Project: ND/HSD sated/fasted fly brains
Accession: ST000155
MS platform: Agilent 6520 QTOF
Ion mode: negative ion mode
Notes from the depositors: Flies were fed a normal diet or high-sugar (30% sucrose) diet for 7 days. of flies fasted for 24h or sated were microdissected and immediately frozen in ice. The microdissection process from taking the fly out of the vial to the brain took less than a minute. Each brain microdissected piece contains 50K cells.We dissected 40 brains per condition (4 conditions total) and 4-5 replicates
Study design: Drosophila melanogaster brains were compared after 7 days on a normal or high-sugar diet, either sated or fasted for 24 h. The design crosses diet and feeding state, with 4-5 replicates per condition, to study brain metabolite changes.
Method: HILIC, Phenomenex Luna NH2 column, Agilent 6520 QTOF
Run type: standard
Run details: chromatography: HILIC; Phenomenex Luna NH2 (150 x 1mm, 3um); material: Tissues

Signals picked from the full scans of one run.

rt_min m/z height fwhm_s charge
24.18 417.872 6.4e2 11 -
24.20 478.842 8.5e2 19 -
24.20 253.021 7.7e2 29 -
24.20 452.826 5.8e2 12 -
24.20 271.881 5.5e2 11 -
24.21 98.952 8.1e2 6 -
24.21 882.749 5.7e2 28 -
24.25 733.770 6.4e2 37 -
24.25 674.789 5.8e2 10 -
24.26 1030.014 1.2e3 14 -
24.26 614.781 7.7e2 29 -
24.26 408.822 6.1e2 10 -
24.26 175.955 5.4e2 14 -
24.28 1000.925 1.4e3 61 -
24.28 339.896 1.3e3 83 -
24.28 691.974 1.3e3 5 -
24.28 595.793 1.1e3 21 -
24.28 684.787 5.9e2 80 -
24.30 255.232 1.1e3 38 -
24.30 285.099 7.2e2 22 -
24.30 216.914 6.7e2 23 -
24.30 329.030 5.8e2 33 -
24.31 198.953 1.1e3 73 -
24.31 330.848 9.3e2 21 -
24.31 544.845 8.2e2 32 -
24.31 400.868 6.0e2 9 -
24.31 598.820 5.8e2 9 -
24.33 734.769 1.1e3 107 -
24.33 392.856 6.8e2 18 -
24.33 372.963 6.2e2 9 -
24.33 383.551 5.7e2 27 -
24.35 143.108 7.0e2 30 -
24.35 561.813 6.1e2 27 -
24.35 521.978 5.9e2 13 -
24.36 276.880 9.2e2 23 -
24.36 340.930 6.1e2 9 -
24.38 640.780 1.2e3 74 -
24.38 672.755 7.2e2 22 -
24.40 254.955 9.7e2 6 -
24.40 141.017 8.1e2 38 -
